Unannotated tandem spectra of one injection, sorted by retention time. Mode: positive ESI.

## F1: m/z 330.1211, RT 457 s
86.0970 (46), 98.9846 (999), 116.9951 (24), 126.1279 (36), 136.0757 (45), 137.0596 (21), 174.9923 (28), 176.9894 (28), 190.0500 (44)

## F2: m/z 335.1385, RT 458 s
84.0450 (88), 130.0500 (61), 144.0808 (23), 146.0600 (135), 159.0917 (96), 188.0706 (999), 189.0739 (143), 205.0973 (45), 225.1022 (65)

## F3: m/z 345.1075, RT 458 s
86.0970 (26), 122.0602 (179), 137.0597 (114), 140.0706 (284), 141.0744 (24), 146.0599 (40), 147.0439 (24), 149.0601 (37), 172.0393 (128), 190.0497 (24), 204.0655 (999), 205.0691 (124), 206.0816 (113), 343.1305 (44)

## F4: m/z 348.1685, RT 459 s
84.0449 (562), 133.0284 (388), 137.0597 (999), 147.0440 (648), 149.0597 (770), 164.0707 (398), 175.0866 (519), 177.0546 (664), 179.0223 (370), 203.0527 (743), 204.0660 (398), 205.0691 (583), 299.0911 (389), 323.0648 (368)

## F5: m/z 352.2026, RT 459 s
70.0656 (89), 72.0813 (90), 85.0289 (119), 97.0289 (94), 120.0811 (105), 145.0284 (161), 147.0440 (519), 175.0869 (130), 177.0545 (999), 191.0391 (113), 213.1482 (120), 219.0177 (91), 303.0497 (319), 325.0701 (226)

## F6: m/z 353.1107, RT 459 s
137.0596 (301), 145.0284 (81), 147.0440 (217), 175.0390 (179), 177.0546 (500), 181.0495 (96), 201.0546 (999), 265.0855 (92), 277.0860 (153), 290.0570 (110), 293.0803 (88), 303.0498 (101), 305.0809 (236), 307.0957 (78)

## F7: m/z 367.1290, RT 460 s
85.0290 (393), 120.0810 (434), 123.1170 (232), 130.0499 (359), 145.0283 (283), 147.0440 (429), 177.0545 (999), 184.0966 (329), 185.0422 (363), 189.1275 (487), 203.0525 (880), 207.0654 (252), 207.1374 (266), 365.1061 (315)

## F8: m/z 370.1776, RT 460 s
85.0289 (390), 86.0969 (300), 89.0602 (280), 145.0284 (348), 146.0601 (284), 147.0442 (396), 158.0185 (391), 177.0545 (999), 189.1272 (548), 191.1432 (388), 207.0651 (303), 207.1381 (375), 227.0161 (256), 347.0331 (277)

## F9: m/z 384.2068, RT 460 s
70.0658 (55), 123.1170 (42), 141.1273 (85), 163.0603 (68), 177.0545 (76), 201.0545 (170), 213.0394 (277), 245.0657 (999), 246.0691 (72), 309.1206 (117), 322.2487 (50), 340.2584 (50), 353.1103 (710), 354.1134 (93)

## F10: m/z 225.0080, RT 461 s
85.0653 (86), 91.0546 (65), 95.0859 (86), 119.0493 (260), 123.0806 (61), 147.0440 (345), 149.0961 (85), 155.0338 (54), 175.0389 (999), 176.0421 (113), 191.1064 (57), 192.0415 (207), 207.0650 (850), 208.0685 (103)

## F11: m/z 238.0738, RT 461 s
71.0498 (226), 81.0704 (395), 83.0497 (297), 93.0703 (626), 95.0860 (311), 107.0860 (225), 123.1170 (526), 133.1012 (280), 147.0440 (999), 151.1117 (400), 194.1175 (679), 207.1857 (200), 219.1739 (250), 236.1675 (224)

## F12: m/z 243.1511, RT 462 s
84.0449 (244), 86.0969 (999), 98.9758 (197), 116.9862 (96), 132.1019 (240), 145.0282 (198), 149.0232 (544), 158.9962 (77), 177.0546 (323), 186.9907 (97), 197.1288 (125), 201.0544 (129), 215.0701 (624), 216.0731 (78)

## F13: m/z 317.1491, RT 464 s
97.0653 (49), 139.0388 (83), 153.0180 (112), 165.0181 (49), 203.0815 (53), 257.0440 (88), 274.0474 (94), 285.0390 (349), 286.0428 (57), 302.0417 (999), 303.0451 (175)

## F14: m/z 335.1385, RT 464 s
84.0449 (91), 130.0500 (62), 144.0806 (22), 146.0599 (136), 159.0915 (92), 188.0705 (999), 189.0738 (149), 205.0972 (44), 225.1020 (68)

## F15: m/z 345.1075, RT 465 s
94.0656 (21), 122.0602 (168), 137.0598 (37), 140.0706 (304), 146.0598 (33), 172.0392 (141), 174.0544 (22), 190.0502 (21), 204.0656 (999), 205.0690 (125), 206.0816 (103)

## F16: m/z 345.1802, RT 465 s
94.0655 (22), 122.0602 (174), 137.0597 (34), 140.0706 (305), 141.0737 (22), 146.0600 (35), 172.0392 (135), 174.0548 (27), 190.0497 (21), 204.0655 (999), 205.0690 (115), 206.0817 (101)

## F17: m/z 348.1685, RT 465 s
84.0449 (79), 114.0916 (999), 137.0598 (106), 140.0707 (67), 147.0441 (69), 149.0599 (88), 164.0698 (71), 177.0548 (68), 203.0533 (74), 204.0659 (144), 205.0687 (220), 209.1647 (112), 243.1123 (107), 322.2485 (77)

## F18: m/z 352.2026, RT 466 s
98.9758 (40), 116.9863 (30), 127.0393 (22), 145.0284 (124), 147.0439 (35), 161.0961 (29), 177.0546 (999), 178.0580 (71), 311.0224 (114), 329.0327 (112)

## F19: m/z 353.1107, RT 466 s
137.0596 (203), 145.0284 (133), 147.0440 (107), 175.0389 (126), 177.0545 (999), 178.0579 (95), 181.0493 (209), 201.0545 (688), 277.0855 (99), 290.0567 (75), 293.0810 (61), 305.0804 (159), 311.0220 (118), 329.0326 (129)

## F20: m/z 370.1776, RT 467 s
111.0056 (138), 126.0288 (128), 127.0390 (115), 137.0961 (193), 145.0284 (356), 151.1118 (128), 158.0185 (263), 161.0961 (276), 165.0911 (159), 177.0546 (999), 178.0582 (135), 189.1274 (140), 191.1434 (113), 227.0162 (172)

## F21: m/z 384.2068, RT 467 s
70.0658 (120), 102.0917 (71), 123.1169 (51), 137.0598 (66), 141.1270 (61), 163.0602 (68), 177.0547 (92), 201.0545 (236), 213.0396 (255), 245.0657 (999), 246.0696 (90), 309.1211 (121), 353.1103 (761), 354.1151 (91)

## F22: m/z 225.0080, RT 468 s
107.0494 (174), 109.1014 (195), 111.0443 (227), 119.0493 (219), 133.1013 (191), 137.0961 (665), 147.0440 (338), 147.0804 (272), 161.0960 (922), 165.0909 (418), 175.0389 (999), 179.1064 (168), 192.0416 (215), 207.0651 (759)

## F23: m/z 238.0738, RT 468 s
71.0498 (296), 81.0705 (490), 93.0704 (999), 95.0860 (502), 107.0859 (321), 109.1015 (230), 119.0859 (193), 123.1170 (875), 133.1012 (507), 135.1170 (217), 147.0440 (201), 147.1169 (219), 151.1117 (689), 219.1743 (501)

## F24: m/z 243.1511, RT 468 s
84.0450 (255), 86.0970 (999), 98.9758 (481), 116.9861 (409), 132.1020 (201), 134.9967 (230), 145.0283 (425), 149.0232 (801), 158.9963 (223), 161.0964 (198), 177.0544 (553), 201.0546 (457), 215.0704 (799), 241.0858 (290)

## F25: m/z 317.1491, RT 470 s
97.0653 (55), 137.0596 (56), 139.0389 (68), 153.0182 (148), 165.0182 (55), 203.0813 (77), 245.0800 (49), 257.0440 (88), 273.1257 (65), 274.0465 (99), 285.0391 (320), 286.0426 (62), 302.0418 (999), 303.0453 (155)

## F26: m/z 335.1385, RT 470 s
84.0450 (96), 130.0501 (67), 144.0809 (24), 146.0601 (156), 159.0917 (99), 177.0549 (29), 188.0707 (999), 189.0740 (153), 205.0974 (54), 225.1022 (74), 273.1263 (38)

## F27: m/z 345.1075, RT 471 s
69.0341 (82), 85.0292 (32), 97.0289 (41), 122.0603 (178), 137.0597 (117), 140.0706 (329), 146.0603 (52), 151.0390 (138), 172.0393 (148), 181.0495 (39), 204.0656 (999), 205.0693 (127), 206.0816 (107), 343.1721 (111)

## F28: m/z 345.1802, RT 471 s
69.0342 (96), 85.0290 (31), 97.0290 (39), 122.0602 (170), 137.0597 (105), 140.0706 (334), 146.0601 (46), 151.0389 (109), 172.0392 (128), 181.0493 (32), 204.0655 (999), 205.0689 (126), 206.0814 (115), 343.1716 (94)

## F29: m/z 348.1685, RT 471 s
84.0450 (87), 114.0916 (999), 137.0597 (124), 147.0440 (365), 149.0596 (61), 160.0424 (66), 169.0259 (120), 203.0527 (939), 205.0687 (97), 209.1649 (122), 228.1592 (66), 284.0914 (65), 322.2477 (109), 348.1708 (169)

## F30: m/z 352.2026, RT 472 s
85.0290 (48), 98.9756 (40), 145.0285 (128), 147.0441 (86), 155.0677 (45), 161.0967 (41), 177.0546 (999), 178.0586 (60), 198.1121 (45), 220.0944 (243), 252.1577 (51), 311.0222 (97), 325.0705 (89), 329.0322 (113)

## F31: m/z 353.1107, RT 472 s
137.0597 (277), 145.0284 (129), 147.0439 (158), 175.0391 (205), 177.0546 (999), 181.0493 (253), 201.0545 (932), 220.0942 (203), 277.0856 (149), 290.0569 (106), 305.0804 (225), 311.0225 (100), 325.0699 (108), 329.0325 (109)

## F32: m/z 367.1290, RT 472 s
70.0657 (68), 85.0288 (79), 123.1169 (66), 145.0285 (183), 147.0438 (77), 177.0545 (571), 185.0418 (97), 189.1277 (84), 203.0524 (314), 203.1042 (66), 207.1380 (96), 305.1118 (97), 365.1065 (81), 365.1568 (999)

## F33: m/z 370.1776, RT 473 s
85.0290 (182), 126.0288 (148), 137.0964 (218), 145.0283 (333), 147.0440 (210), 158.0185 (243), 161.0960 (215), 177.0547 (999), 207.1376 (178), 227.0164 (205), 238.0709 (166), 331.0390 (237), 347.0334 (450), 349.0296 (554)

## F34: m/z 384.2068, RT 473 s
70.0657 (117), 71.0498 (320), 83.0497 (198), 85.0290 (493), 86.0969 (112), 111.0440 (128), 177.0547 (193), 201.0548 (321), 213.0398 (292), 245.0657 (999), 246.0691 (110), 299.0548 (106), 353.1110 (639), 354.1129 (106)

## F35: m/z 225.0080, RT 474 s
85.0653 (999), 95.0859 (278), 121.1013 (258), 131.0855 (513), 133.1012 (284), 137.0960 (299), 149.0960 (690), 161.0960 (310), 163.1116 (460), 167.1066 (378), 175.0388 (506), 191.1065 (665), 207.0651 (412), 209.1171 (578)

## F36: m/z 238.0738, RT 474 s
71.0498 (337), 81.0704 (582), 83.0497 (999), 93.0703 (980), 95.0859 (467), 107.0858 (354), 109.1016 (272), 113.0599 (244), 123.1170 (870), 133.1012 (559), 147.0441 (269), 151.1117 (686), 196.1694 (226), 219.1744 (426)

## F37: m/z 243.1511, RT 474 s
56.9655 (205), 84.0448 (245), 86.0969 (999), 98.9757 (808), 116.9861 (540), 134.9965 (280), 149.0232 (392), 158.9964 (208), 189.0307 (233), 201.0546 (332), 215.0698 (365), 219.0175 (203), 237.0276 (217), 241.0845 (203)

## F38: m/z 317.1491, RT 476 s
139.0389 (72), 153.0177 (137), 171.0263 (113), 188.0682 (89), 203.0811 (69), 257.0445 (87), 259.1075 (683), 273.1244 (136), 274.0461 (106), 285.0388 (336), 286.0433 (63), 301.1179 (479), 302.0417 (999), 303.0449 (179)

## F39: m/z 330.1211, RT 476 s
72.0813 (41), 85.0287 (38), 86.0969 (26), 98.9846 (942), 127.0389 (27), 140.0704 (26), 169.0835 (999), 170.0867 (43), 174.9922 (32), 176.9894 (28), 185.0420 (801), 186.0459 (26), 203.0526 (573), 301.1186 (31)

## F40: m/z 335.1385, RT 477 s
84.0449 (117), 130.0498 (62), 146.0601 (143), 159.0916 (88), 160.0756 (65), 180.0725 (58), 188.0705 (999), 189.0738 (140), 205.0974 (45), 223.0388 (42), 225.1021 (68), 259.1075 (238), 273.1245 (58), 301.1180 (293)

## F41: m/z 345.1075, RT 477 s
69.0341 (81), 97.0287 (45), 122.0602 (174), 137.0596 (49), 140.0705 (330), 146.0600 (48), 151.0389 (217), 152.0421 (45), 172.0392 (133), 174.0548 (35), 204.0654 (999), 205.0689 (122), 206.0814 (120), 287.0543 (69)

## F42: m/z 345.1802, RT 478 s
69.0341 (100), 97.0289 (52), 122.0602 (190), 137.0597 (59), 140.0706 (327), 146.0600 (58), 151.0389 (156), 152.0423 (52), 172.0392 (131), 174.0547 (42), 204.0654 (999), 205.0687 (129), 206.0816 (120), 287.0547 (100)

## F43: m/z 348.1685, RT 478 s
70.0656 (131), 86.0967 (154), 114.0916 (999), 122.0600 (122), 137.0595 (177), 140.0710 (179), 146.0597 (146), 147.0444 (222), 161.0960 (128), 203.0525 (617), 204.0663 (243), 205.0688 (373), 209.1645 (118), 348.1717 (232)

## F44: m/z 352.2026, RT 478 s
69.0705 (73), 85.0288 (113), 97.0289 (68), 105.0184 (68), 127.0390 (128), 145.0285 (135), 147.0441 (82), 161.0964 (58), 177.0545 (999), 178.0576 (60), 220.0941 (136), 311.0219 (62), 325.0699 (166), 329.0336 (56)

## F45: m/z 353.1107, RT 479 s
127.0390 (97), 137.0597 (293), 145.0284 (129), 147.0440 (134), 152.0709 (110), 175.0388 (191), 177.0546 (902), 178.0580 (109), 181.0495 (209), 201.0544 (999), 277.0854 (146), 290.0575 (100), 305.0806 (245), 325.0702 (139)

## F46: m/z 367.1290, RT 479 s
136.0757 (865), 145.0287 (169), 147.0443 (147), 151.0391 (215), 161.0960 (143), 177.0546 (726), 185.0419 (206), 188.0705 (405), 203.0526 (302), 207.0985 (152), 287.0551 (249), 305.1127 (414), 306.1158 (195), 365.1569 (999)

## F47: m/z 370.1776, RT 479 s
136.0756 (572), 137.0961 (334), 145.0284 (371), 158.0189 (259), 161.0963 (409), 167.0703 (212), 177.0545 (999), 185.0418 (195), 188.0698 (282), 207.0647 (264), 207.0995 (304), 227.0165 (231), 347.0331 (384), 349.0293 (458)

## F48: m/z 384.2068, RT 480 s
70.0657 (161), 71.0497 (270), 85.0289 (401), 86.0968 (124), 114.0918 (147), 127.0390 (119), 137.0598 (199), 151.0390 (999), 177.0550 (113), 201.0546 (361), 213.0394 (119), 245.0655 (478), 353.1093 (405), 384.2084 (107)

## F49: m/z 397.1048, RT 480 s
70.0657 (160), 71.0497 (553), 85.0289 (778), 130.0502 (118), 147.0438 (143), 175.0389 (449), 181.0495 (882), 207.0652 (470), 219.0168 (140), 237.0281 (102), 259.0809 (293), 287.0545 (483), 355.0809 (999), 361.0237 (241)

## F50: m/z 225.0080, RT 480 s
85.0289 (270), 85.0653 (382), 95.0859 (384), 119.0493 (236), 123.0806 (222), 123.1169 (299), 137.0961 (211), 147.0440 (349), 149.0961 (321), 161.0960 (204), 175.0389 (999), 191.1065 (225), 207.0651 (791), 209.1171 (191)

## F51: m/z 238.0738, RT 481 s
71.0498 (424), 81.0705 (714), 83.0497 (960), 93.0703 (999), 95.0859 (519), 107.0858 (394), 109.1015 (327), 119.0860 (264), 123.1170 (780), 133.1012 (603), 147.0442 (390), 151.1117 (725), 201.0547 (279), 219.1740 (470)

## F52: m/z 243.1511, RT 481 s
86.0969 (425), 93.0373 (161), 98.9758 (999), 116.9861 (709), 131.0016 (175), 134.9964 (351), 149.0233 (273), 158.9965 (310), 177.0073 (283), 177.0545 (169), 201.0541 (221), 215.0700 (269), 219.0166 (169), 241.0845 (190)

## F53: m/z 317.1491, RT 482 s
139.0388 (74), 153.0180 (97), 257.0441 (73), 261.0756 (44), 274.0469 (101), 285.0389 (328), 286.0425 (64), 302.0417 (999), 303.0450 (164)

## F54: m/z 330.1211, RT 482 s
72.0814 (21), 73.0290 (37), 86.0970 (34), 98.9846 (999), 166.0499 (26), 169.0835 (383), 174.9921 (34), 176.9894 (32), 185.0420 (304), 203.0525 (185), 269.1387 (28)

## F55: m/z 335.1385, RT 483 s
84.0449 (152), 120.0810 (685), 130.0500 (999), 146.0601 (81), 159.0916 (58), 166.0863 (290), 172.0605 (50), 186.0913 (333), 188.0706 (597), 189.0739 (91), 225.1021 (44), 232.0968 (119), 259.1076 (101), 301.1177 (122)

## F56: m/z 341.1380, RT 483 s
107.0495 (786), 116.0709 (211), 137.0598 (425), 140.0707 (203), 145.0285 (204), 151.0390 (876), 177.0546 (999), 178.0582 (254), 204.0655 (412), 259.1075 (312), 301.1177 (323), 317.0654 (577), 322.2486 (272), 325.1619 (270)

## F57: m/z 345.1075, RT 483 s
69.0342 (154), 97.0288 (86), 122.0602 (207), 137.0597 (94), 140.0706 (321), 151.0389 (210), 172.0391 (112), 204.0654 (999), 205.0688 (119), 206.0811 (109), 219.0175 (90), 287.0545 (370), 325.1619 (102), 343.1718 (277)

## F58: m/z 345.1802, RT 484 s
69.0341 (150), 97.0288 (82), 122.0603 (191), 137.0598 (90), 140.0706 (335), 151.0388 (151), 172.0392 (150), 204.0654 (999), 205.0689 (130), 206.0820 (102), 219.0177 (94), 287.0546 (355), 325.1614 (126), 343.1724 (270)

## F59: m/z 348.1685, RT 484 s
84.0450 (999), 85.0289 (252), 86.0968 (175), 114.0915 (700), 120.0809 (685), 128.0704 (190), 140.0707 (201), 147.0439 (336), 156.0659 (365), 158.9964 (190), 166.0859 (230), 184.0602 (425), 203.0527 (696), 205.0692 (330)

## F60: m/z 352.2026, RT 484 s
69.0341 (99), 85.0290 (232), 97.0289 (106), 105.0187 (125), 109.0291 (96), 127.0391 (232), 138.0543 (113), 145.0285 (129), 147.0440 (242), 150.0552 (228), 177.0546 (999), 220.0945 (159), 325.0722 (103), 329.0333 (85)

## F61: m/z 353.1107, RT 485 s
85.0289 (138), 127.0390 (133), 137.0597 (383), 147.0440 (237), 150.0547 (104), 175.0391 (147), 177.0546 (658), 181.0494 (188), 201.0367 (509), 201.0546 (999), 203.0529 (263), 277.0856 (130), 290.0569 (109), 305.0804 (250)

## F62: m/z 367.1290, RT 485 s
85.0290 (134), 107.0494 (295), 136.0758 (422), 145.0287 (181), 147.0442 (132), 151.0390 (999), 177.0547 (528), 185.0423 (132), 188.0707 (269), 203.0528 (240), 287.0551 (200), 305.1125 (424), 306.1161 (151), 365.1570 (608)

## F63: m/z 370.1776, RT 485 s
85.0288 (269), 136.0755 (277), 145.0283 (274), 147.0443 (207), 149.0597 (311), 161.0961 (244), 167.0701 (268), 177.0545 (999), 187.0754 (207), 191.1426 (263), 207.0648 (212), 207.0994 (237), 347.0340 (197), 349.0307 (232)

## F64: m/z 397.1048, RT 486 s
70.0658 (127), 71.0498 (450), 85.0290 (569), 147.0439 (133), 175.0391 (270), 181.0494 (326), 207.0651 (311), 219.0173 (78), 238.0531 (332), 259.0816 (85), 287.0546 (205), 355.0810 (999), 361.0219 (122), 375.0562 (92)

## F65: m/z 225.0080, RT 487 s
69.0341 (215), 85.0289 (580), 85.0653 (158), 95.0859 (204), 114.0916 (999), 123.1169 (577), 133.1012 (188), 137.0960 (240), 147.0440 (177), 147.1168 (174), 149.0961 (204), 175.0389 (565), 207.0651 (457), 209.1651 (200)

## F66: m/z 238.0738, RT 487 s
69.0705 (243), 71.0498 (278), 81.0704 (455), 83.0497 (999), 85.0288 (225), 93.0703 (614), 95.0860 (308), 107.0858 (239), 109.1015 (234), 123.1170 (367), 133.1011 (326), 147.0440 (254), 151.1116 (432), 219.1742 (238)

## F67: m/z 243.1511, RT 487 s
86.0970 (315), 93.0371 (233), 97.0289 (239), 98.9758 (999), 116.9862 (896), 130.9384 (275), 134.9964 (480), 149.0233 (235), 158.9966 (380), 177.0068 (301), 199.1116 (241), 215.0702 (354), 224.0369 (212), 241.0836 (367)

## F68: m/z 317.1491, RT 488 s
139.0391 (60), 151.0390 (58), 153.0181 (98), 257.0435 (92), 274.0476 (107), 285.0389 (339), 286.0421 (70), 302.0418 (999), 303.0449 (186)

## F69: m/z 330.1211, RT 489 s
86.0970 (27), 98.9846 (999), 116.9947 (21), 169.0835 (133), 174.9920 (38), 176.9893 (26), 185.0421 (98), 203.0527 (66)

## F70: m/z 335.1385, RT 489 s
71.0498 (125), 84.0448 (130), 85.0289 (175), 120.0810 (818), 130.0500 (999), 166.0862 (322), 186.0914 (400), 188.0705 (322), 216.1047 (59), 232.0965 (123), 259.1070 (62), 301.1186 (80), 303.0494 (275), 304.0530 (63)

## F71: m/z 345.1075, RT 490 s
69.0342 (78), 71.0498 (388), 83.0497 (128), 85.0289 (592), 97.0289 (156), 98.9757 (112), 140.0707 (117), 151.0390 (84), 161.0122 (82), 204.0653 (364), 219.0177 (107), 303.0496 (999), 304.0529 (169), 343.1729 (122)

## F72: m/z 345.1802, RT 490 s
69.0342 (68), 71.0498 (354), 83.0498 (150), 85.0290 (497), 97.0289 (131), 98.9757 (80), 140.0707 (104), 204.0655 (317), 219.0176 (91), 287.0551 (64), 303.0498 (999), 304.0533 (160), 340.9946 (75), 343.1729 (85)

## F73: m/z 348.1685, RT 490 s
71.0498 (680), 81.0341 (355), 84.0451 (776), 85.0289 (943), 97.0289 (448), 114.0914 (332), 120.0807 (446), 203.0515 (362), 208.0965 (316), 243.0893 (698), 303.0497 (999), 304.0536 (645), 324.1128 (413), 348.1701 (727)

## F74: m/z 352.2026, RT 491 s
70.0658 (257), 85.0289 (442), 86.0968 (156), 97.0287 (145), 105.0183 (195), 109.0285 (198), 127.0389 (348), 145.0282 (174), 145.0495 (147), 147.0439 (615), 150.0548 (160), 177.0547 (999), 229.0853 (162), 287.1412 (146)

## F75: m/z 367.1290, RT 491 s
71.0498 (94), 85.0289 (199), 120.0809 (116), 130.0498 (121), 136.0760 (96), 145.0285 (332), 147.0443 (97), 151.0390 (690), 177.0546 (999), 185.0423 (90), 203.0528 (169), 303.0492 (244), 305.1131 (238), 365.1574 (383)

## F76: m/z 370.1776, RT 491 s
85.0289 (69), 91.0544 (61), 127.0390 (79), 145.0284 (352), 149.0598 (62), 166.0499 (279), 167.0702 (70), 177.0546 (999), 178.0583 (111), 187.0748 (88), 191.1437 (63), 207.0656 (87), 207.0989 (98), 217.0499 (79)

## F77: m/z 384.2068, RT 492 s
70.0658 (62), 72.0812 (43), 85.0290 (61), 86.0968 (42), 97.0287 (40), 114.0916 (71), 127.0389 (39), 137.0597 (221), 151.0390 (999), 152.0424 (60), 177.0550 (56), 201.0542 (123), 272.1714 (41), 363.0275 (36)

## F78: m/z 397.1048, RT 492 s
70.0658 (104), 71.0498 (317), 85.0289 (363), 127.0391 (73), 147.0437 (106), 175.0391 (108), 181.0496 (320), 207.0652 (153), 238.0531 (587), 287.0540 (128), 355.0811 (999), 361.1853 (78), 380.1259 (114), 395.1682 (204)

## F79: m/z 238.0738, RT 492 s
71.0498 (361), 81.0705 (601), 83.0497 (445), 93.0704 (999), 95.0861 (442), 107.0859 (360), 109.1015 (247), 119.0857 (222), 121.1014 (245), 123.1170 (829), 133.1012 (536), 147.1169 (230), 151.1118 (662), 219.1743 (381)

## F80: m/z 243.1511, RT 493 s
81.0703 (233), 86.0969 (404), 93.0370 (245), 98.9759 (999), 116.9862 (712), 130.9385 (299), 131.0016 (222), 134.9970 (397), 158.9965 (332), 161.0960 (257), 177.0071 (341), 201.0541 (221), 224.0381 (274), 241.0831 (405)

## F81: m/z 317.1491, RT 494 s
139.0388 (61), 147.0439 (77), 153.0182 (92), 165.0181 (51), 173.0419 (109), 257.0435 (87), 274.0468 (108), 285.0390 (301), 286.0420 (71), 302.0418 (999), 303.0455 (202)

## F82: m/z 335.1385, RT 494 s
69.0706 (401), 71.0498 (301), 85.0289 (452), 120.0810 (738), 130.0500 (999), 150.0548 (412), 166.0861 (248), 171.0671 (270), 180.0724 (397), 186.0913 (289), 188.0708 (614), 259.1083 (295), 301.1184 (398), 303.0495 (673)

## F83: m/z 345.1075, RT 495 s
71.0498 (394), 83.0497 (136), 85.0290 (553), 97.0289 (154), 122.0602 (132), 140.0706 (288), 151.0390 (104), 172.0393 (105), 204.0653 (861), 205.0687 (119), 206.0815 (109), 303.0497 (999), 304.0535 (158), 343.1727 (262)

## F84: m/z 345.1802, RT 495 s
71.0498 (397), 83.0497 (145), 85.0290 (566), 97.0289 (154), 122.0603 (149), 140.0706 (282), 172.0390 (109), 204.0652 (959), 205.0689 (118), 219.0175 (110), 287.0554 (108), 303.0497 (999), 304.0535 (150), 343.1721 (244)

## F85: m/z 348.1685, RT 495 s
71.0498 (714), 84.0449 (323), 85.0289 (999), 114.0915 (285), 140.0704 (291), 173.0421 (604), 177.0549 (552), 181.0493 (470), 193.1227 (292), 208.0970 (294), 243.0885 (390), 303.0497 (435), 304.0529 (320), 348.1720 (590)

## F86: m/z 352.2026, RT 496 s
69.0704 (175), 70.0657 (221), 85.0290 (499), 109.0287 (228), 122.0603 (199), 127.0391 (412), 137.0594 (485), 147.0441 (699), 161.0959 (172), 177.0548 (999), 191.0708 (228), 207.0655 (173), 269.1894 (370), 287.1993 (176)

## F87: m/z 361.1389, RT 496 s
70.0658 (731), 81.0341 (380), 85.0292 (541), 86.0971 (574), 97.0288 (338), 122.0603 (459), 127.0394 (438), 140.0705 (570), 161.0962 (325), 201.1233 (461), 212.0532 (999), 213.1237 (327), 341.1566 (400), 359.1666 (609)

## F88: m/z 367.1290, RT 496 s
71.0498 (119), 85.0289 (231), 136.0758 (132), 145.0284 (268), 151.0390 (410), 177.0546 (999), 185.0419 (125), 203.0527 (267), 207.0665 (112), 207.0992 (234), 287.0547 (128), 303.0497 (225), 305.1111 (121), 365.1558 (185)

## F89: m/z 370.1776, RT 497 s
85.0289 (97), 145.0284 (348), 147.0440 (118), 166.0498 (356), 167.0702 (151), 177.0546 (999), 178.0581 (125), 187.0755 (136), 201.0540 (104), 207.0654 (137), 207.0990 (264), 217.0494 (424), 325.1414 (119), 353.1382 (319)

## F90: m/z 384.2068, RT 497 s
70.0658 (113), 85.0291 (148), 86.0968 (89), 109.0652 (97), 114.0918 (107), 137.0599 (541), 151.0390 (999), 177.0553 (119), 201.0547 (300), 245.0655 (75), 251.1053 (107), 279.1013 (89), 296.1043 (109), 310.1212 (91)

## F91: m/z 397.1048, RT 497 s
71.0499 (118), 85.0290 (162), 137.0598 (86), 153.0184 (109), 175.0392 (66), 175.0752 (90), 181.0496 (999), 182.0530 (97), 207.0651 (79), 238.0533 (90), 261.0281 (50), 287.0536 (61), 355.0811 (450), 395.1675 (466)

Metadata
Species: Glycine max
Acquired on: Q Exactive
Run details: method: positive ion mode, Q Exactive, MS2
Title: Glycine max (soybean)-MS2
